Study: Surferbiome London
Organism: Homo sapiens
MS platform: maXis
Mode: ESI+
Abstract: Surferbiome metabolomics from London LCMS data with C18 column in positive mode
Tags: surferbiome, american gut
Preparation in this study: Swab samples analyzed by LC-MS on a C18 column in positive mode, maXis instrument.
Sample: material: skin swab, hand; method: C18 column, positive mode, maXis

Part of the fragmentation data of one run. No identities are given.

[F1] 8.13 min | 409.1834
m/e height
105.0719 8
116.0547 24
118.0583 10
128.1456 10
130.0698 8
131.0511 7
133.0957 10
135.1146 9
156.0868 9
163.0674 7
167.7922 6
172.1160 100
172.1479 9
172.9947 6
173.1128 18
173.1595 9
173.8508 10
174.1159 6
175.1295 8
196.0159 8
204.0874 13
205.0885 15
205.1911 8
206.0827 8
227.1300 6
243.2206 5
255.1153 8
259.7207 7
277.2156 8
349.2023 6
351.2706 8
366.1336 8
391.3458 6
407.0198 7
407.1415 9
407.2378 10

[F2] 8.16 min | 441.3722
m/e height
91.0931 9
101.0741 10
113.9635 8
119.0918 9
130.1573 10
133.1049 11
135.1215 9
171.1147 9
177.1372 8
177.1685 10
179.1909 9
187.1404 10
190.1601 11
198.1872 8
203.1352 7
231.1713 11
233.0766 21
233.1552 8
233.1947 9
242.2100 27
266.2615 8
267.2160 8
269.7892 8
270.2378 15
271.2671 7
272.2534 7
287.2306 7
288.2419 8
295.2396 12
298.2725 13
333.2483 8
389.2447 11
394.9997 8
422.3586 8
439.0662 9
441.3745 100

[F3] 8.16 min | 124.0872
m/e height
90.1054 2
95.0492 13
110.8779 9
124.0885 100

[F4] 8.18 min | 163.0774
m/e height
105.0334 71
145.9481 22
153.1998 26
163.0788 100

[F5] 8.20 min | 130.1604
m/e height
86.1054 6
88.0755 6
93.0695 5
97.0131 5
103.9505 7
111.0331 8
130.1598 100

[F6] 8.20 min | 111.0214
m/e height
88.9995 24
96.9348 77
101.0105 80
109.0173 100

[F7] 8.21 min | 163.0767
m/e height
92.9123 39
100.9525 49
104.9012 44
105.0342 71
105.0600 52
118.9728 47
122.0761 32
131.0150 24
132.9654 25
150.9618 43
157.8631 42
163.0773 100

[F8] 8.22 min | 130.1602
m/e height
77.9342 5
86.0976 5
89.9432 5
92.9887 4
106.0113 5
109.0186 4
110.9662 3
111.0208 10
118.0182 5
120.0273 5
124.9677 3
130.1603 100

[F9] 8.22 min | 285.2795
m/e height
83.0866 7
85.1003 9
89.0574 8
97.0656 6
98.1064 8
101.0575 11
102.0879 8
103.0774 16
110.1068 7
123.0815 8
126.1013 6
129.1013 7
135.0984 10
149.1351 7
153.9953 8
168.1580 10
173.1621 9
181.1654 10
188.1670 6
201.1879 9
205.1255 10
209.1164 6
212.0559 11
213.1660 9
220.9709 10
221.9737 6
228.8950 8
229.0755 8
239.2224 7
243.2267 8
261.8972 14
263.8891 9
269.1725 7
269.2768 8
281.3381 7
285.2795 100

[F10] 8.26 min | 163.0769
m/e height
105.0360 38
116.9645 17
117.9636 52
144.1093 51
163.0743 100

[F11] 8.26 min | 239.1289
m/e height
80.9461 20
93.0290 9
103.0825 22
105.0329 100
111.1208 20
141.1229 5
147.1945 2
153.0888 20
156.9249 20
157.1017 22
163.0039 27
163.0792 85
164.0803 26
174.7903 14
175.1506 18
195.1791 21
198.2235 24
203.0949 22
222.9314 27
225.0139 16
226.9982 2
237.2954 9
239.1262 22

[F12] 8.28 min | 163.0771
m/e height
88.0456 21
105.0333 100
106.8730 3
122.0584 28
128.9819 24
144.9533 26
148.0910 23
148.9753 18
163.0783 23

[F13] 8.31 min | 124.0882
m/e height
82.0445 3
94.1118 16
124.0883 100

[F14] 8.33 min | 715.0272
m/e height
97.0683 18
99.0817 22
101.0941 18
108.0816 19
115.0763 57
117.0931 100
146.1092 18
157.1232 34
159.1376 22
160.1415 25
175.1362 62
186.1267 55
187.1327 32
204.1557 41
215.1430 23
233.1740 49
244.1617 52
271.2098 37
273.1884 33
291.2153 29
299.7304 40
302.2110 33
311.2245 18
331.2251 27
337.1027 33
349.2603 35
389.2574 30
425.3115 21
429.2906 23
447.2956 23
465.3526 18
504.3223 20
505.3341 37
563.3838 25
622.4240 20
679.4559 32

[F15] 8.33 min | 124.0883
m/e height
82.0554 11
93.8882 23
115.9673 15
124.0898 100

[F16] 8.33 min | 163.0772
m/e height
99.1332 5
105.0335 72
106.0379 27
130.0361 11
135.0687 25
145.0754 36
146.0347 26
163.0765 100

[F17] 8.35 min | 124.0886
m/e height
92.6805 10
124.0884 100

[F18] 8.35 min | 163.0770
m/e height
105.0343 86
105.0538 44
106.0341 60
119.9744 34
123.0796 41
127.0431 30
163.0786 100

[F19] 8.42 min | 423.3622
m/e height
107.0865 30
143.0969 30
145.0583 25
162.9785 33
163.0800 43
170.9925 30
172.1121 39
177.1157 25
180.9899 47
189.1581 26
199.1510 32
201.1590 29
202.1753 25
203.1832 30
218.2026 31
227.1869 34
251.1807 27
257.1163 32
259.2019 27
293.1154 27
325.2659 27
327.2669 50
328.2731 32
329.2756 32
338.1103 26
339.2371 28
339.2793 28
349.1798 27
361.1638 29
377.3470 33
385.3599 26
402.2427 28
407.3701 29
421.1583 26
421.3909 27
423.3657 100

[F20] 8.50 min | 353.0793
m/e height
94.9351 26
151.0964 33
159.1218 23
165.9975 3
177.0873 12
177.1614 21
185.1312 17
192.1697 18
195.0963 21
211.1022 22
221.1340 18
240.7288 3
320.2384 16
321.1711 24
333.1925 34
338.3342 22
343.7305 36
351.0739 20
351.2110 100
351.2863 23
351.3533 32
353.0797 54

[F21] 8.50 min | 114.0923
m/e height
103.9464 12
104.1045 14
108.0104 11
114.0936 100

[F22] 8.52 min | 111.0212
m/e height
87.0059 100
97.0109 87
98.0081 91

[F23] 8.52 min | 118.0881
m/e height
75.0553 15
107.9772 4
118.0863 100

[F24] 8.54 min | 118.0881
m/e height
100.0715 16
118.0884 100

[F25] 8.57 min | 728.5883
m/e height
85.0681 43
87.0431 84
97.1051 34
99.0798 34
101.0924 33
133.0835 45
137.1048 41
166.1256 39
171.1412 32
177.1080 33
178.1232 32
203.1336 34
228.1414 36
233.1833 55
267.1549 33
267.1842 36
274.9801 35
284.6998 39
297.1254 40
313.2162 32
313.7300 32
337.1087 62
340.9353 32
341.3135 30
365.0247 31
366.2753 44
398.3819 39
417.2389 36
427.2763 30
468.3045 41
612.7278 41
724.9760 41
725.3992 45
725.4741 30
726.0143 58
728.5974 100

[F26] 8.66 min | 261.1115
m/e height
86.9967 4
87.9710 1
92.0635 7
104.9948 4
109.0396 5
143.1235 4
149.0967 4
155.8489 3
165.1177 5
167.1007 4
184.0887 5
187.1545 4
203.8384 5
207.1411 5
208.0060 5
215.8919 4
219.0020 2
220.0711 3
245.3059 2
246.7776 2
261.1123 100

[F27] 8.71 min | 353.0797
m/e height
130.1674 28
152.0993 23
181.0906 34
186.0570 26
196.1079 27
197.1588 18
233.1614 19
239.0965 32
239.2256 16
245.1092 23
247.7993 3
253.2012 17
295.1544 4
302.1970 18
309.2527 15
311.1432 17
318.2772 18
333.1945 24
333.9491 9
336.2708 3
349.2320 18
351.1120 14
351.1686 14
351.2133 100
351.3229 19
353.0775 36

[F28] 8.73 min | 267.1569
m/e height
83.9477 26
99.0795 20
109.0975 5
123.0815 15
125.0944 27
139.1557 23
147.1415 19
149.0963 23
183.0970 24
190.0039 20
191.1427 15
204.1445 16
208.0656 19
212.9397 2
218.8720 19
221.2222 9
222.1930 25
231.1441 30
249.1058 23
249.1489 52
250.1516 18
251.1934 18
265.1468 22
267.1567 100

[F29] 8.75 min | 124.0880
m/e height
76.8727 3
79.0580 5
80.9623 4
83.0577 5
84.0462 4
96.9092 5
105.9624 7
120.8928 4
124.0883 100

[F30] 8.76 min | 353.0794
m/e height
86.0573 22
103.0766 23
151.0984 12
165.0843 16
171.0812 15
179.0980 15
183.0973 14
191.1815 21
209.1455 12
221.2195 11
233.0701 17
259.8652 17
280.1794 17
282.8176 14
286.1638 15
286.9647 11
287.1128 23
295.1581 18
313.0504 5
333.2052 19
351.1183 17
351.2137 100
351.3158 12
353.0763 37

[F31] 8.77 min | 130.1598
m/e height
74.9846 1
92.9466 1
93.1230 1
97.0128 5
99.9471 1
103.0543 1
103.8772 2
111.0222 7
115.9621 3
116.9773 2
120.0243 1
130.1608 100

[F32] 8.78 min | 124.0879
m/e height
123.0922 13
123.8923 7
123.9653 9
124.0405 16
124.0880 100
124.1191 8

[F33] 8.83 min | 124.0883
m/e height
76.9408 1
86.0481 5
110.8739 5
117.9451 2
122.1002 6
124.0882 100

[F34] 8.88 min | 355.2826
m/e height
97.0639 17
112.0808 21
149.9815 4
153.0916 9
186.9967 14
192.0292 19
195.0158 13
195.1712 12
211.0820 7
221.1547 13
271.1073 16
295.2916 17
310.3186 18
312.2142 2
319.3036 8
338.3466 21
353.0750 15
353.2039 14
353.2413 12
353.2899 12
353.3310 11
355.2823 100

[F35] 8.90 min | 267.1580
m/e height
135.1008 16
151.0714 16
156.9873 11
169.9779 20
173.0916 18
183.0999 10
196.0607 14
221.1248 17
234.1156 14
237.2222 7
249.1499 16
249.1719 12
249.2001 12
250.1456 16
264.7717 12
265.1406 17
267.1588 100

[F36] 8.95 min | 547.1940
m/e height
99.0810 11
108.0885 8
117.0918 18
118.1004 6
137.1091 7
145.0871 6
175.1328 11
175.1612 6
176.1395 8
204.1560 7
213.1517 7
233.0778 20
234.1003 9
234.9741 6
267.1707 8
279.0756 7
291.2207 6
298.3528 6
308.1630 6
309.1688 7
320.2272 7
326.9857 6
331.2267 6
333.8729 7
337.1063 100
337.3325 8
338.1069 44
339.1072 9
349.2432 8
365.1417 10
367.2568 7
371.2447 7
425.1989 8
425.3137 8
544.4376 7
545.3815 7

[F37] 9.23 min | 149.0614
m/e height
91.0685 27
92.0576 20
105.0349 60
106.9571 32
109.9568 26
123.9787 24
126.9691 23
149.0605 100

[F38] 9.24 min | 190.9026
m/e height
74.9244 44
109.0685 71
115.9607 73
190.9012 100

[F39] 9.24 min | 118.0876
m/e height
103.0522 14
118.0863 100

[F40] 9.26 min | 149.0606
m/e height
82.9473 14
91.0554 18
105.0350 22
117.9861 14
119.0053 14
149.0627 100
